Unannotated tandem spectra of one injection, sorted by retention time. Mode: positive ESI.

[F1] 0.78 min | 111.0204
BEGIN PEAKS
    77.9998: 31
    87.0037: 100
    88.0069: 33
    96.0073: 38
    98.9240: 6
    99.0117: 53
    108.0192: 33
END PEAKS

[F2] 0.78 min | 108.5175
BEGIN PEAKS
    87.0065: 19
    88.5093: 18
    98.5128: 100
    102.3640: 12
    104.6940: 4
END PEAKS

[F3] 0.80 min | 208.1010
BEGIN PEAKS
    84.9586: 15
    86.0948: 34
    97.0644: 39
    105.0034: 47
    149.0196: 33
    176.1370: 9
    182.0506: 22
    191.0754: 100
    191.1137: 32
    208.1000: 70
END PEAKS

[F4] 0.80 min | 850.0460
BEGIN PEAKS
    256.9745: 23
    266.9319: 19
    291.9409: 19
    303.0736: 23
    305.0807: 19
    328.9676: 21
    337.9407: 17
    360.9471: 23
    381.0663: 17
    419.9176: 22
    483.9848: 21
    523.1132: 20
    543.9722: 37
    563.9684: 21
    645.0608: 24
    675.9802: 37
    682.9525: 19
    734.3755: 17
    807.9985: 100
    809.0101: 37
    809.3754: 17
    850.0399: 48
END PEAKS

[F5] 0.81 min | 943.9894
BEGIN PEAKS
    180.0658: 8
    336.0649: 7
    380.0424: 7
    416.9450: 6
    468.0780: 7
    513.7754: 11
    539.7288: 6
    571.0573: 6
    571.3376: 7
    611.8148: 5
    617.4379: 9
    641.8485: 6
    643.8646: 11
    690.6206: 4
    691.0177: 4
    714.2651: 6
    730.0129: 4
    743.8599: 10
    780.8895: 5
    794.6202: 6
    920.0320: 5
    943.9900: 100
END PEAKS

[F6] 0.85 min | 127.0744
BEGIN PEAKS
    81.0344: 88
    109.0276: 100
    127.0767: 78
END PEAKS

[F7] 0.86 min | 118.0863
BEGIN PEAKS
    105.2969: 8
    118.0864: 100
END PEAKS

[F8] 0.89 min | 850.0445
BEGIN PEAKS
    162.9616: 13
    175.9917: 14
    227.9255: 12
    228.9322: 14
    245.9450: 24
    248.9125: 13
    295.9314: 11
    329.9738: 12
    345.9906: 12
    409.9560: 16
    422.6671: 15
    504.9323: 11
    528.9756: 13
    543.9572: 20
    602.9517: 12
    635.9690: 14
    656.0012: 14
    678.8744: 12
    722.9717: 15
    808.0030: 100
    810.0016: 12
    850.0433: 37
END PEAKS

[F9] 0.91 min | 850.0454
BEGIN PEAKS
    194.0016: 12
    194.9470: 18
    236.9722: 11
    291.9271: 11
    317.9348: 15
    318.9174: 10
    357.9451: 9
    359.9391: 9
    431.9431: 12
    436.9343: 10
    453.0445: 10
    468.1982: 10
    471.9651: 10
    523.9418: 12
    524.9420: 9
    543.9575: 17
    635.9743: 13
    675.9830: 27
    680.0406: 11
    807.9937: 100
    809.0029: 33
    850.0405: 20
END PEAKS

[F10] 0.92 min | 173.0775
BEGIN PEAKS
    86.0947: 27
    88.0759: 20
    93.0680: 28
    98.1327: 22
    112.1317: 13
    115.0725: 26
    131.1247: 24
    132.0025: 18
    133.9786: 32
    150.0160: 30
    155.1082: 21
    155.1280: 24
    159.0671: 10
    173.0770: 100
END PEAKS

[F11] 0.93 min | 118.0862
BEGIN PEAKS
    112.9859: 6
    118.0859: 100
END PEAKS

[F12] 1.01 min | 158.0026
BEGIN PEAKS
    83.0691: 63
    95.9298: 87
    106.9885: 74
    117.9326: 54
    129.9844: 79
    135.9554: 54
    139.1142: 87
    141.0506: 71
    141.0919: 73
    158.0045: 100
END PEAKS

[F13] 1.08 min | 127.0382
BEGIN PEAKS
    80.0514: 31
    85.0741: 28
    109.0276: 16
    127.0398: 100
END PEAKS

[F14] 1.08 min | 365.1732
BEGIN PEAKS
    83.1181: 41
    93.0699: 58
    107.0832: 48
    133.0988: 46
    151.1137: 37
    171.1183: 41
    179.0521: 45
    181.0407: 34
    194.0765: 38
    200.0228: 51
    232.0833: 53
    236.0551: 60
    259.0498: 58
    281.1197: 37
    303.0907: 48
    303.1980: 43
    304.0501: 59
    329.1414: 100
    329.2054: 54
    330.1546: 26
    331.1487: 26
    351.2390: 59
END PEAKS

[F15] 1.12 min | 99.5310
BEGIN PEAKS
    87.5357: 100
    96.0057: 77
    98.0303: 76
END PEAKS

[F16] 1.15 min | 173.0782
BEGIN PEAKS
    106.8960: 26
    110.9623: 22
    125.0929: 22
    128.1102: 15
    128.1327: 30
    131.9729: 21
    132.0025: 28
    132.0985: 23
    143.9671: 34
    143.9957: 13
    150.0139: 21
    157.0827: 27
    166.9933: 32
    168.0276: 20
    173.0748: 100
END PEAKS

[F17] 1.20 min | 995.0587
BEGIN PEAKS
    167.0420: 20
    244.0378: 28
    250.9080: 21
    257.9215: 20
    303.0940: 28
    321.9205: 22
    326.3835: 29
    329.9377: 26
    337.1989: 23
    339.9458: 20
    379.0351: 24
    390.8563: 24
    456.1129: 25
    510.9716: 26
    549.8243: 25
    731.1029: 21
    790.9915: 23
    858.6539: 23
    864.2609: 22
    876.2649: 32
    922.0078: 100
    923.0122: 20
END PEAKS

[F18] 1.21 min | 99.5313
BEGIN PEAKS
    84.9586: 17
    87.6361: 82
    93.5961: 100
    97.0311: 78
END PEAKS

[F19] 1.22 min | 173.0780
BEGIN PEAKS
    95.0828: 33
    126.1311: 33
    131.0314: 35
    132.0071: 25
    138.9877: 36
    148.9733: 17
    155.1033: 10
    156.1051: 44
    173.0776: 100
END PEAKS

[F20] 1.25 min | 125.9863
BEGIN PEAKS
    81.0702: 51
    84.0413: 71
    84.9584: 100
    88.9624: 39
    98.0579: 22
    99.0881: 56
    109.0338: 35
END PEAKS

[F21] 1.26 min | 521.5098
BEGIN PEAKS
    203.9439: 51
    250.9017: 32
    272.9539: 48
    307.1044: 38
    314.0195: 43
    332.8545: 50
    351.9470: 60
    360.9353: 33
    413.9423: 41
    424.1479: 33
    433.8067: 56
    437.0006: 32
    442.4948: 62
    454.9274: 41
    460.9570: 32
    498.5160: 29
    499.0004: 48
    499.4797: 32
    505.9558: 56
    507.4938: 100
    507.9923: 55
    510.4999: 40
END PEAKS

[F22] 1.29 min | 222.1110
BEGIN PEAKS
    116.0534: 53
    120.0794: 100
    143.9942: 52
    145.1022: 19
    162.0014: 38
    163.0429: 33
    166.0851: 32
    168.9668: 40
    178.1530: 19
    182.9824: 44
    187.1496: 33
    194.0681: 19
    200.9754: 51
    216.9599: 40
END PEAKS

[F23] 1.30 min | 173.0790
BEGIN PEAKS
    97.0644: 26
    116.0705: 30
    127.0706: 31
    143.9957: 29
    145.0950: 27
    148.9588: 8
    150.0185: 29
    152.0266: 35
    155.1107: 34
    173.0776: 100
END PEAKS

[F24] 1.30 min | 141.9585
BEGIN PEAKS
    82.0269: 100
    83.0293: 33
    97.0624: 27
    113.9600: 57
    118.9581: 20
    124.9551: 16
    130.9677: 25
    131.0314: 44
END PEAKS

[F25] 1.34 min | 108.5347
BEGIN PEAKS
    98.5126: 100
END PEAKS

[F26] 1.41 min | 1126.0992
BEGIN PEAKS
    119.0144: 10
    129.1246: 8
    141.1190: 12
    159.0872: 11
    170.8921: 9
    188.0708: 93
    189.0725: 22
    205.0963: 100
    205.1352: 10
    206.1001: 23
    207.1473: 9
    248.0477: 8
    249.0606: 9
    337.1041: 8
    433.9482: 8
    922.0115: 54
    923.0022: 28
    943.9922: 10
    944.1613: 9
    949.5380: 8
    1030.9097: 10
    1031.3693: 8
END PEAKS

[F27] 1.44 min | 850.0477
BEGIN PEAKS
    176.0103: 14
    210.9585: 13
    227.9301: 14
    245.1073: 19
    245.9333: 16
    247.9257: 14
    249.0645: 15
    269.9409: 16
    299.9289: 13
    337.1005: 15
    391.9419: 13
    425.7708: 16
    451.9451: 13
    563.9660: 16
    651.8333: 14
    655.9667: 13
    675.9769: 26
    787.9543: 14
    807.9939: 100
    809.0239: 22
    810.0159: 14
    850.0439: 36
END PEAKS

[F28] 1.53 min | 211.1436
BEGIN PEAKS
    86.0910: 26
    97.0624: 41
    105.0380: 41
    107.0667: 44
    115.0192: 47
    143.9980: 24
    149.0573: 39
    155.0735: 33
    155.1552: 30
    170.9129: 34
    184.9668: 29
    187.0299: 10
    195.1218: 41
    211.1438: 100
END PEAKS

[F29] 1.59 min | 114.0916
BEGIN PEAKS
    86.0578: 6
    114.0906: 100
END PEAKS

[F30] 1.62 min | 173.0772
BEGIN PEAKS
    86.0984: 19
    114.0889: 17
    115.0938: 17
    125.9638: 16
    126.0865: 11
    128.1327: 15
    132.1008: 24
    139.0908: 22
    140.0019: 16
    146.0280: 13
    150.0161: 20
    154.9449: 9
    155.1157: 5
    156.0927: 21
    173.0784: 100
END PEAKS

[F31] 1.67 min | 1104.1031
BEGIN PEAKS
    181.0861: 8
    181.1236: 8
    181.9995: 6
    183.0988: 100
    184.1013: 7
    186.0010: 11
    186.0444: 7
    189.0471: 8
    337.1004: 10
    382.3436: 10
    383.3315: 10
    563.8875: 6
    631.8201: 7
    789.9755: 5
    862.6780: 5
    890.0176: 8
    932.9739: 7
    943.9822: 15
    944.1796: 7
    997.5163: 9
    1040.9418: 5
    1056.8436: 9
END PEAKS

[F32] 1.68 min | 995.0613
BEGIN PEAKS
    175.0358: 18
    326.7249: 18
    330.9749: 15
    360.9127: 21
    453.9440: 23
    458.9065: 14
    545.9438: 19
    546.9243: 14
    625.9129: 15
    642.8708: 18
    669.8666: 13
    678.9626: 14
    699.8135: 17
    705.9744: 19
    714.8864: 13
    753.3666: 17
    798.1033: 18
    859.8661: 21
    922.0054: 100
    923.0255: 14
    924.0178: 18
    943.9963: 20
END PEAKS

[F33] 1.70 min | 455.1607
BEGIN PEAKS
    109.1002: 68
    123.0404: 96
    147.0525: 97
    193.0448: 71
    194.0847: 79
    195.0996: 60
    213.1585: 68
    214.1348: 93
    222.0697: 63
    254.0647: 74
    266.8795: 71
    273.0854: 78
    289.9706: 66
    309.1842: 65
    313.1607: 62
    314.9432: 100
    325.1028: 69
    325.1310: 72
    325.9743: 82
    326.0941: 75
    328.0917: 62
    433.0495: 91
END PEAKS

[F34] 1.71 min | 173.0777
BEGIN PEAKS
    84.9567: 12
    91.0577: 22
    100.0720: 15
    104.0076: 15
    113.0958: 8
    114.0906: 18
    115.0725: 15
    115.9506: 3
    125.9838: 15
    129.1360: 8
    132.0002: 13
    150.0136: 18
    150.0355: 18
    155.0711: 12
    155.1082: 18
    157.1076: 16
    173.0767: 100
END PEAKS

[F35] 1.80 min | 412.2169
BEGIN PEAKS
    125.0262: 31
    128.1071: 33
    156.0747: 100
    157.0752: 19
    171.0715: 28
    173.1526: 31
    179.1892: 29
    192.0684: 23
    228.1000: 26
    249.0935: 32
    267.1070: 22
    284.1341: 19
    313.2135: 26
    343.2305: 19
    372.1509: 36
    372.2928: 20
    372.8991: 24
    374.9749: 21
    394.2318: 28
    395.2082: 25
    410.3065: 21
    412.2153: 92
END PEAKS

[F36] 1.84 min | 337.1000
BEGIN PEAKS
    101.0568: 33
    115.0746: 31
    140.9915: 34
    142.8862: 10
    175.9496: 3
    218.1297: 22
    241.0195: 19
    244.1124: 33
    273.1084: 26
    275.9046: 18
    289.9401: 32
    295.8768: 13
    312.9320: 16
    315.0984: 20
    321.1827: 25
    337.1021: 100
END PEAKS

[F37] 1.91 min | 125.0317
BEGIN PEAKS
    84.9604: 100
    97.0272: 29
    109.0297: 59
    125.0351: 40
END PEAKS

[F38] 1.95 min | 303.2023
BEGIN PEAKS
    99.0446: 26
    120.0860: 22
    158.0853: 30
    161.0564: 14
    175.1200: 15
    182.1497: 13
    184.1512: 18
    201.0981: 40
    210.2286: 18
    225.1672: 24
    226.1496: 16
    230.1581: 18
    243.0576: 21
    245.1197: 20
    267.0290: 21
    268.1606: 16
    284.8717: 23
    285.1871: 27
    303.2036: 100
END PEAKS

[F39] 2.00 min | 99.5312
BEGIN PEAKS
    98.5171: 46
    98.9824: 100
    99.0783: 46
END PEAKS

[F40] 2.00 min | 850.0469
BEGIN PEAKS
    175.9893: 12
    221.9544: 11
    250.1280: 12
    276.9889: 15
    299.9256: 12
    319.1626: 14
    391.9342: 12
    452.9306: 12
    491.9650: 12
    495.9323: 12
    525.8536: 11
    543.9504: 12
    583.9905: 20
    655.9664: 15
    656.9442: 17
    675.9917: 18
    782.7850: 12
    807.9999: 100
    808.0821: 13
    808.9982: 20
    809.9974: 23
    850.0408: 37
END PEAKS

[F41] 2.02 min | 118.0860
BEGIN PEAKS
    100.0760: 21
    118.0843: 100
END PEAKS

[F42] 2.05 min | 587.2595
BEGIN PEAKS
    183.0432: 47
    184.0462: 22
    201.0565: 33
    227.0390: 20
    227.0715: 17
    228.0911: 21
    257.1689: 22
    258.0781: 22
    297.1426: 29
    310.1136: 18
    311.2643: 18
    313.1149: 100
    314.1182: 72
    314.1573: 18
    316.1830: 17
    328.1136: 20
    329.1072: 26
    353.1044: 21
    373.1053: 23
    442.1692: 18
    501.1871: 27
    587.2562: 70
END PEAKS

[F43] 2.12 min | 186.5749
BEGIN PEAKS
    83.0870: 41
    101.0708: 34
    116.9482: 24
    117.9586: 25
    124.0037: 34
    129.9732: 29
    129.9936: 21
    131.0269: 27
    141.0932: 32
    145.8456: 18
    147.9731: 32
    157.0032: 42
    157.0579: 66
    165.0385: 51
    166.0624: 99
    169.1194: 41
    174.0432: 45
    175.0659: 100
    181.9487: 29
    182.9583: 19
    184.0759: 41
    185.0238: 34
END PEAKS

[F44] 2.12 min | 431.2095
BEGIN PEAKS
    83.0601: 12
    101.0682: 31
    111.0788: 20
    129.0629: 18
    147.0732: 18
    166.0161: 13
    173.0533: 14
    183.0440: 23
    201.0558: 30
    202.0542: 20
    209.0540: 15
    239.1472: 12
    251.0702: 12
    257.1481: 100
    258.1519: 32
    269.0870: 26
    275.1596: 66
    304.1577: 16
    329.1172: 15
    354.1361: 13
    373.1022: 30
    415.1132: 15
END PEAKS

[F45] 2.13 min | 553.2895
BEGIN PEAKS
    101.0728: 12
    111.0779: 27
    130.0496: 17
    161.8269: 11
    162.0221: 44
    163.0254: 11
    226.9726: 11
    240.1192: 10
    241.1617: 12
    256.0670: 10
    257.1477: 56
    258.1534: 29
    262.1100: 28
    263.1208: 14
    275.1598: 96
    275.2217: 12
    276.1650: 33
    279.1358: 100
    280.1401: 21
    297.1447: 27
    470.3042: 10
    519.0381: 10
END PEAKS

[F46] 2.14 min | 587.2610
BEGIN PEAKS
    162.0267: 15
    183.0456: 34
    201.0500: 13
    207.0674: 13
    221.0402: 12
    227.0396: 16
    251.0651: 20
    268.1003: 32
    282.0572: 16
    297.1413: 22
    310.1027: 12
    311.1555: 15
    313.1119: 35
    315.1905: 13
    317.1274: 14
    349.0519: 14
    371.1258: 13
    373.1022: 16
    452.1821: 14
    459.1794: 26
    501.1976: 23
    587.2616: 100
END PEAKS

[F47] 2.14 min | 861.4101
BEGIN PEAKS
    185.0221: 11
    202.0607: 10
    250.0871: 9
    258.0718: 13
    263.0454: 9
    270.0717: 9
    297.1847: 10
    308.0356: 11
    313.1046: 17
    319.1214: 14
    329.1119: 17
    330.1099: 10
    374.1133: 9
    415.1191: 15
    450.6954: 10
    484.1671: 9
    501.1954: 24
    502.1782: 15
    505.1518: 11
    587.2580: 100
    588.2620: 18
    591.2412: 10
END PEAKS

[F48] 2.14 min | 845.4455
BEGIN PEAKS
    108.1080: 10
    166.0135: 11
    252.1189: 17
    264.0490: 11
    275.1618: 16
    280.1441: 10
    297.1443: 100
    298.1400: 22
    299.1378: 11
    300.1482: 11
    319.1307: 14
    320.9103: 11
    341.1310: 11
    410.0249: 11
    411.9270: 10
    415.1084: 10
    441.9894: 10
    551.0187: 11
    571.2982: 32
    572.2975: 13
    587.2536: 14
    807.9927: 14
END PEAKS

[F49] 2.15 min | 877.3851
BEGIN PEAKS
    152.9963: 26
    169.0599: 29
    282.0839: 32
    297.1408: 50
    301.1352: 36
    323.0989: 27
    344.9232: 35
    370.0794: 37
    381.1050: 37
    384.0055: 32
    389.0862: 38
    392.0445: 27
    413.0736: 45
    430.1425: 29
    473.1667: 32
    603.2327: 100
    613.2269: 29
    739.1776: 29
    740.8431: 29
    783.2411: 27
    785.7467: 29
    824.3344: 29
END PEAKS

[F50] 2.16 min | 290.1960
BEGIN PEAKS
    85.0298: 7
    85.9085: 7
    87.1029: 8
    100.0800: 5
    123.0426: 13
    127.0437: 8
    129.0795: 5
    139.0394: 13
    144.0995: 5
    145.0505: 33
    156.1349: 5
    161.0580: 7
    166.0544: 7
    177.2044: 5
    183.0846: 5
    192.0546: 8
    204.1187: 5
    247.1345: 5
    248.1042: 8
    249.0978: 6
    281.0198: 7
    290.1962: 100
END PEAKS

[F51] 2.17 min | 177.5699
BEGIN PEAKS
    83.0851: 47
    92.0601: 28
    97.0076: 36
    100.9649: 37
    118.0838: 34
    119.0484: 30
    119.0991: 42
    129.9573: 47
    137.0796: 23
    141.0506: 40
    148.0577: 37
    150.0137: 28
    154.9400: 57
    156.0505: 43
    157.0578: 52
    158.9719: 30
    162.0191: 29
    166.0634: 68
    166.1185: 22
    167.0370: 39
    174.9675: 52
    175.0687: 100
END PEAKS

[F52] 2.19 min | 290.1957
BEGIN PEAKS
    85.0273: 9
    85.0411: 7
    85.0997: 10
    99.0822: 8
    123.0426: 7
    123.0735: 7
    139.0381: 18
    145.0481: 11
    161.0414: 11
    161.0615: 8
    173.9540: 7
    179.9858: 7
    199.1129: 15
    204.1258: 9
    270.8105: 5
    273.0757: 7
    290.1963: 100
END PEAKS

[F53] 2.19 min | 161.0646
BEGIN PEAKS
    112.9500: 7
    113.0409: 15
    113.9663: 6
    119.0036: 12
    126.0415: 12
    139.0534: 16
    139.9821: 11
    141.9516: 10
    142.9908: 8
    145.0113: 11
    148.9734: 7
    158.1159: 6
    161.0649: 100
END PEAKS

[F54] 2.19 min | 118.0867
BEGIN PEAKS
    76.0442: 3
    118.0872: 100
END PEAKS

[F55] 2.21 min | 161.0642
BEGIN PEAKS
    100.9909: 10
    112.0939: 12
    114.1256: 12
    117.0385: 16
    118.0687: 6
    119.0644: 12
    126.0477: 25
    139.0547: 28
    139.9832: 15
    143.0717: 12
    143.9949: 14
    144.9826: 15
    161.0643: 100
END PEAKS

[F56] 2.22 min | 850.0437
BEGIN PEAKS
    220.9633: 21
    236.9540: 27
    238.0630: 22
    249.8985: 24
    295.9454: 22
    297.1469: 28
    319.9337: 21
    324.1789: 26
    329.9706: 24
    337.1152: 27
    451.9424: 32
    517.0699: 26
    543.9506: 24
    595.8710: 23
    616.0260: 26
    627.9890: 22
    675.9826: 29
    774.4590: 22
    807.9966: 100
    809.0000: 80
    840.0121: 21
    850.0413: 45
END PEAKS

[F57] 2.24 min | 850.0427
BEGIN PEAKS
    210.0817: 16
    250.9120: 21
    273.0165: 18
    292.9572: 22
    320.9015: 16
    370.1213: 23
    411.9373: 16
    429.9568: 16
    454.9507: 17
    477.2095: 18
    523.9498: 25
    605.9970: 17
    617.0773: 19
    620.0436: 16
    626.1470: 19
    675.9741: 22
    696.0012: 19
    703.1887: 19
    807.9991: 100
    808.0987: 18
    809.0052: 40
    850.0460: 28
END PEAKS

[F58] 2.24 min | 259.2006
BEGIN PEAKS
    86.0966: 16
    97.0644: 14
    129.9800: 13
    145.0927: 10
    145.1118: 3
    156.1376: 100
    157.1413: 39
    163.1166: 15
    165.0927: 9
    179.0323: 15
    181.0140: 9
    183.0012: 14
    188.1054: 12
    191.0174: 16
    197.1151: 11
    200.9826: 13
    207.2075: 9
    217.0331: 12
    235.0533: 11
    259.2016: 13
END PEAKS

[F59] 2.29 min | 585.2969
BEGIN PEAKS
    97.0291: 19
    140.9987: 22
    162.0226: 17
    179.0466: 37
    181.0434: 18
    220.0276: 20
    241.1338: 17
    293.1001: 17
    293.1527: 100
    294.1493: 18
    295.1525: 18
    315.1374: 22
    320.8338: 18
    325.0921: 20
    337.1140: 20
    389.0562: 20
    397.1421: 17
    423.0312: 26
    433.0951: 24
    447.0563: 23
    499.2046: 18
    579.6446: 22
END PEAKS

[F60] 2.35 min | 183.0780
BEGIN PEAKS
    97.0898: 11
    97.9654: 8
    107.9489: 12
    123.0867: 11
    125.9861: 11
    130.9654: 10
    132.9452: 12
    139.0503: 11
    141.9568: 25
    142.9599: 9
    144.0028: 7
    149.1457: 11
    153.0553: 8
    154.9548: 8
    159.0245: 8
    159.9684: 22
    160.0565: 13
    160.9663: 9
    161.0646: 41
    165.0084: 10
    165.0864: 15
    183.0782: 100
END PEAKS

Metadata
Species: Homo sapiens
MS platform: maXis
Material: skin swab, Armpit
Method: C18 positive ESI, maXis Q-TOF
Clinical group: healthy
Time: week 4
Treatment: common beauty products applied
Dataset: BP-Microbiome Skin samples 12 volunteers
